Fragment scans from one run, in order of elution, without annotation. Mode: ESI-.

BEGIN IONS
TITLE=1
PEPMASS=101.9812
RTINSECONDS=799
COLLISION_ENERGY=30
63.9226 83
71.0878 100
END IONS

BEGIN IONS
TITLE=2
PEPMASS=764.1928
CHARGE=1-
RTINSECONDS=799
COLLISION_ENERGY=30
84.0092 100
103.0408 3
539.1107 4
559.1155 8
579.1211 6
END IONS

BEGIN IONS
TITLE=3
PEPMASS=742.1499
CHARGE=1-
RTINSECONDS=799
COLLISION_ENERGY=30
61.9885 100
END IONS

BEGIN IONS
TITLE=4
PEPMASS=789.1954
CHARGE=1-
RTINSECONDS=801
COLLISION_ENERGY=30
156.1422 25
193.1801 27
248.2639 25
258.7187 23
337.0313 31
503.0910 43
563.1074 29
581.8677 28
583.1232 30
603.1245 68
623.1291 100
643.1371 75
728.0112 31
774.8542 35
789.1887 96
END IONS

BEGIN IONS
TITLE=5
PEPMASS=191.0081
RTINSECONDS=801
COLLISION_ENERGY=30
56.9959 9
58.9591 4
87.9255 8
102.9490 100
103.9206 3
146.9390 28
END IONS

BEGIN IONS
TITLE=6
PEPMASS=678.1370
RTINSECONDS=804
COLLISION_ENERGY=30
61.9885 100
78.9592 16
140.0121 18
END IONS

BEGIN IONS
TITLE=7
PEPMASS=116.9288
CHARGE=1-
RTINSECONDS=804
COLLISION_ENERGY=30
50.5787 97
56.4839 90
97.4420 100
111.9757 90
END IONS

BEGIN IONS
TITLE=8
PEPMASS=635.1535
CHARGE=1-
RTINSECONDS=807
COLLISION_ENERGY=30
84.0094 100
87.8723 49
109.1011 46
145.0082 45
369.4060 49
431.1994 54
453.7396 47
575.1620 49
END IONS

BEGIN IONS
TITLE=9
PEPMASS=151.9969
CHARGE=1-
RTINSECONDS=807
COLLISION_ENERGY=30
71.0941 56
84.9907 100
116.9634 56
131.9527 55
END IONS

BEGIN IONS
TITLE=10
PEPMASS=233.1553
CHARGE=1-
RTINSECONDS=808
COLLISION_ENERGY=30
233.1067 1
233.1162 1
233.1552 100
233.1938 1
233.2035 1
END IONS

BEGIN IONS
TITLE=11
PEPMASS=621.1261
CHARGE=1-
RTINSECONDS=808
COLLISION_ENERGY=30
51.5464 10
56.5991 8
67.8328 10
90.0762 9
95.0088 10
95.1178 10
97.4400 100
101.3546 9
115.4189 10
134.7613 11
156.4531 10
223.7126 13
233.3466 11
256.4498 11
END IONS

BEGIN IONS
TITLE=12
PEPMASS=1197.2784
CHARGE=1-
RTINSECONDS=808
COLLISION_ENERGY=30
125.9229 83
139.9693 85
292.2343 93
436.6783 93
438.7290 85
726.3663 100
907.3920 85
END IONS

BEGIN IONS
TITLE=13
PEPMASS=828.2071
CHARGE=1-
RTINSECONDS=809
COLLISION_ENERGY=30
84.0093 100
623.1270 5
END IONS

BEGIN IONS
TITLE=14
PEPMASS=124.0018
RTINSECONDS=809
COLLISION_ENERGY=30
53.0005 70
53.9782 71
54.0149 72
61.0898 76
66.0810 76
67.9165 87
67.9200 89
70.0353 84
79.0902 71
80.9208 79
80.9261 82
82.0416 92
83.1023 68
86.9881 70
87.9151 69
89.0558 71
95.9174 72
97.1028 74
103.9226 68
105.9727 80
109.9230 100
115.0970 88
END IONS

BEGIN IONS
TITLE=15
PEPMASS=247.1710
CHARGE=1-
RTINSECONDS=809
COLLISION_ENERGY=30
97.4405 3
247.1708 100
END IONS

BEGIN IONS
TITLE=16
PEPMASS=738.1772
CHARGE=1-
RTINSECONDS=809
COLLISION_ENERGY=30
68.0626 13
84.0092 100
279.2332 11
END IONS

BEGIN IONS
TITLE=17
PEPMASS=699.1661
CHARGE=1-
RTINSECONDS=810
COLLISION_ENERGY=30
61.9885 39
84.0092 100
101.0594 39
101.9444 32
293.6859 39
END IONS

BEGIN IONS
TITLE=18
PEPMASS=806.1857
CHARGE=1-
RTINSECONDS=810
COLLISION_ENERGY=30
61.9886 100
END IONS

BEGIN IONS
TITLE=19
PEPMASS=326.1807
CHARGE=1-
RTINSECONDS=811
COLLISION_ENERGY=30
56.9959 18
80.0119 9
102.9488 42
124.0022 11
138.9742 8
146.9391 66
173.9790 16
177.1656 13
190.9290 54
248.2028 66
282.1913 35
326.1828 100
END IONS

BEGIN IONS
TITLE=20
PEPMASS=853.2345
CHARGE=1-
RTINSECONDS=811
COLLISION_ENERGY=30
148.1427 35
238.2195 43
262.9754 39
338.7237 42
544.8777 48
667.1299 65
687.1383 76
707.1498 46
772.7087 58
853.2358 100
END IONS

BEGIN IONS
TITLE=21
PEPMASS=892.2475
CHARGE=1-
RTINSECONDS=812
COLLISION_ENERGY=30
67.9629 38
84.0093 100
238.7539 6
280.2272 5
602.6158 7
687.1443 12
772.6122 7
816.3343 6
END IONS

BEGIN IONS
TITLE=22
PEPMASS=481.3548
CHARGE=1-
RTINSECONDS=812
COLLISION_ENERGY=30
79.9575 4
96.9603 100
481.3544 12
END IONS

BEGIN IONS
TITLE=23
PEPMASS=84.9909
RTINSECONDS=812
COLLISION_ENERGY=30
50.1673 24
68.4312 100
END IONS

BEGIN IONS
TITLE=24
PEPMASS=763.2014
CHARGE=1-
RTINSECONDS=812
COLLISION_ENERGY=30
70.6270 50
84.0093 100
127.6947 46
213.4991 41
END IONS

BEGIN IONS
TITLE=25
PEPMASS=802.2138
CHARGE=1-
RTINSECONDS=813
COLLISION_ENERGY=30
84.0093 100
99.9810 6
206.1737 5
279.2337 7
458.9430 5
602.9788 6
644.5828 5
719.9343 6
758.8549 7
772.5955 7
772.7207 7
797.6227 6
END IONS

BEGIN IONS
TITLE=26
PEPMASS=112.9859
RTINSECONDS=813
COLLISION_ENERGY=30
50.1209 79
57.0517 100
61.3602 85
74.1737 91
99.3240 88
101.1242 95
END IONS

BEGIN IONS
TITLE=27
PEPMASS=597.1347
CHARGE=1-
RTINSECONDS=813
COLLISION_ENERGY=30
95.0846 78
136.0045 91
384.0465 83
597.1400 100
END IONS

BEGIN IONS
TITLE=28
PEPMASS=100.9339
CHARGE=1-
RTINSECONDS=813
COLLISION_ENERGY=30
51.4076 18
53.3780 18
62.0362 17
67.9606 40
67.9646 100
71.6856 19
80.1906 18
97.4355 37
97.4423 58
END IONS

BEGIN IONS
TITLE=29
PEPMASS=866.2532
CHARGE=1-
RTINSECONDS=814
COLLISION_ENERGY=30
61.9224 10
84.0093 100
98.0311 8
165.9016 10
409.1107 8
END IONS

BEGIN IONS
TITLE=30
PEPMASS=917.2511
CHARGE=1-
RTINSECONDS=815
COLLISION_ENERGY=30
114.0274 39
388.1538 41
525.2894 48
772.6523 68
810.9655 46
917.2443 100
END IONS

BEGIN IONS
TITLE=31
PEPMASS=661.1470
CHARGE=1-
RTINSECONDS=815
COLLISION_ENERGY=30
61.9886 81
80.9694 48
193.1996 44
501.0804 38
661.1509 100
END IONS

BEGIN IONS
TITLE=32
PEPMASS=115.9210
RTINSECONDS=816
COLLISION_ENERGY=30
53.2862 26
57.4293 23
57.7122 22
61.8118 22
68.0679 100
68.0718 62
82.9487 22
84.5613 22
90.6818 24
97.4362 40
97.4416 48
97.6620 29
END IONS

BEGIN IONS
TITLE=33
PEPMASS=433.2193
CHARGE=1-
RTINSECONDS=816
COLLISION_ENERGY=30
78.9591 12
112.9858 100
135.0456 7
141.9599 5
146.8955 4
185.1186 19
185.9505 5
207.1013 7
234.0649 4
297.2441 69
365.2313 76
389.3061 4
429.4695 4
END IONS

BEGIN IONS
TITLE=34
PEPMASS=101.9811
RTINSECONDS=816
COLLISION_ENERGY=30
67.0200 77
67.3632 74
82.0232 80
97.4405 100
END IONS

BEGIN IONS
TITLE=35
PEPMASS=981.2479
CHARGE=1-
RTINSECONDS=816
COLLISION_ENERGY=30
222.9828 32
296.2862 25
638.5545 30
745.6360 32
795.1931 29
981.2390 100
END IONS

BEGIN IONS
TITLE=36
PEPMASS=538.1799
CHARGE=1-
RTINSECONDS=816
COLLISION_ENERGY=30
84.0092 100
255.2341 4
435.1532 29
436.1586 3
END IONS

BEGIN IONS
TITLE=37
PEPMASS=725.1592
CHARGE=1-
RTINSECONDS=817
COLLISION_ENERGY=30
82.9138 16
207.9746 17
281.0025 17
333.0340 19
345.2316 17
503.7267 18
725.1588 100
END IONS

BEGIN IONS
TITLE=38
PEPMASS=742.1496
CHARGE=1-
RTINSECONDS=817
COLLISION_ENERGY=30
61.9885 100
END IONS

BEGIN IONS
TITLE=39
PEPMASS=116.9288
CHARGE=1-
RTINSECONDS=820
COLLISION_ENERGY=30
55.2819 86
59.1187 100
68.5232 74
72.7002 95
78.7967 90
93.9467 87
END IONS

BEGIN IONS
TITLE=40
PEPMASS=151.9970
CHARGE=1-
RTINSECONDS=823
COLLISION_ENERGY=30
50.5773 35
52.1812 35
53.0534 39
59.1015 39
70.2716 55
82.3245 37
84.0094 39
84.9910 100
109.6859 38
END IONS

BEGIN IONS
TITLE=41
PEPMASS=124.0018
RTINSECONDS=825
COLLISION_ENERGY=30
56.2998 21
67.1668 22
67.9098 100
67.9140 97
68.4635 23
73.0701 28
88.3924 22
97.4365 40
97.4430 56
END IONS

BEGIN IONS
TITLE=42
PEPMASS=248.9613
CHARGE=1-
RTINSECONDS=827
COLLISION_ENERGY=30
85.1139 3
112.9858 100
130.1400 3
133.0247 3
136.9812 6
180.9722 4
END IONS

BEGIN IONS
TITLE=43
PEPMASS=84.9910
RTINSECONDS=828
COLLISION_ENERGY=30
55.1975 74
58.4249 71
60.2927 74
61.6321 100
64.2154 81
70.4552 86
71.4125 79
END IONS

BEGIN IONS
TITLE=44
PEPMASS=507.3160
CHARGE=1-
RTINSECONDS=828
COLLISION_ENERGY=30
78.9591 5
96.9602 9
101.0243 1
140.0121 7
243.2474 1
279.2337 1
337.7123 1
351.7976 1
419.2874 1
461.3093 1
461.3644 1
507.3153 100
END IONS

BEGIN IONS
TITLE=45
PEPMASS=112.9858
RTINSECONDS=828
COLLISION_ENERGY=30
54.9332 77
97.4890 100
END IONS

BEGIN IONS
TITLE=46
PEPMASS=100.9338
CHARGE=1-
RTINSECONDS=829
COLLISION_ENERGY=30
52.1607 71
69.5191 70
69.5223 100
79.8199 64
97.4411 90
99.3340 67
END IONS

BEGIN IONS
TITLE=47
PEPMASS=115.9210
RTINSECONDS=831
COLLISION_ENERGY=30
56.5227 86
63.2180 81
66.3912 95
71.9166 81
72.8493 100
83.2579 93
84.5664 81
110.4321 95
111.0628 83
END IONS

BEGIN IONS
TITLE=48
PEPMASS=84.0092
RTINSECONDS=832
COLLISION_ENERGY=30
75.0625 47
84.0092 100
END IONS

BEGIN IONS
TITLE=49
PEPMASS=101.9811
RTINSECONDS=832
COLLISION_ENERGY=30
54.9482 32
61.7851 30
68.8920 100
69.5858 30
83.5477 29
97.4416 47
END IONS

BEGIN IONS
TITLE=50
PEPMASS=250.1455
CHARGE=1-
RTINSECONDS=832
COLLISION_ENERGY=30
250.0919 1
250.1453 100
250.1884 1
250.1993 1
END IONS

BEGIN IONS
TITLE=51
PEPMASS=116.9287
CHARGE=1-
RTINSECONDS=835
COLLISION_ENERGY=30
57.0527 94
66.6871 88
88.5883 90
90.6201 100
END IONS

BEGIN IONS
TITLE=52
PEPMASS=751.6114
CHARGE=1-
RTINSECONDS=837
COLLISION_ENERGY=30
375.2910 100
376.2944 11
END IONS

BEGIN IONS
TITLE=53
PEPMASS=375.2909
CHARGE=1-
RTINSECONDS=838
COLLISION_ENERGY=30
375.1923 1
375.2119 1
375.2910 100
375.3906 1
END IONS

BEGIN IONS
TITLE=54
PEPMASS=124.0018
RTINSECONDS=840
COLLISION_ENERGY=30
53.0961 20
66.9871 18
68.5203 100
72.0045 20
85.2276 17
97.4372 44
97.4427 36
108.2967 17
118.4876 21
END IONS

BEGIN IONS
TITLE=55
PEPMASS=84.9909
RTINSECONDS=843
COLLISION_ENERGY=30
50.4245 74
67.8760 84
70.4582 100
74.6398 87
77.9420 79
END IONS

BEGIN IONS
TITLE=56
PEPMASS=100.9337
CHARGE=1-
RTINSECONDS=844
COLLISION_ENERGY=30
54.8865 15
55.1920 14
63.2689 13
68.0251 100
97.4409 44
END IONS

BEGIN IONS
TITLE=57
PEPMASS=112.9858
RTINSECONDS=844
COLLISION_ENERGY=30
52.6822 28
68.5819 100
72.8088 28
85.4530 32
97.4393 68
END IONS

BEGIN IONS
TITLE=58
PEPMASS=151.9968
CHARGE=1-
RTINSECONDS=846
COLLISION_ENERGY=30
51.0584 72
59.0010 64
61.0098 64
64.9663 63
74.9577 67
80.1070 69
84.9906 100
126.1517 71
END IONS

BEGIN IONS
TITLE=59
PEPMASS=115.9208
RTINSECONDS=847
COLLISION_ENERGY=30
59.5649 90
70.4931 90
70.4962 97
84.8917 100
84.8996 97
94.6234 95
101.6133 82
END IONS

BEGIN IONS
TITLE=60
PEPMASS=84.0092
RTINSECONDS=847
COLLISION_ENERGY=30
55.5701 65
56.3185 67
60.0398 63
61.1806 61
84.0091 100
END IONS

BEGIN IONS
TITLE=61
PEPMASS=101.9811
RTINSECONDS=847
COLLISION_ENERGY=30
55.6647 88
79.0458 95
82.6870 100
88.1533 96
END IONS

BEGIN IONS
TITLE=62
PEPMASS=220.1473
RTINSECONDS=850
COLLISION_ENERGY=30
75.9606 1
84.0095 1
84.9909 5
112.9858 1
113.1262 1
133.9182 1
205.1236 6
220.1473 100
END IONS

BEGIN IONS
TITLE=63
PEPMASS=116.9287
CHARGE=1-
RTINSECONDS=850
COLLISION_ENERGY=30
59.0474 86
63.4895 78
78.2472 100
92.1880 100
END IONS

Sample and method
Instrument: Thermo Scientific Q Exactive Plus
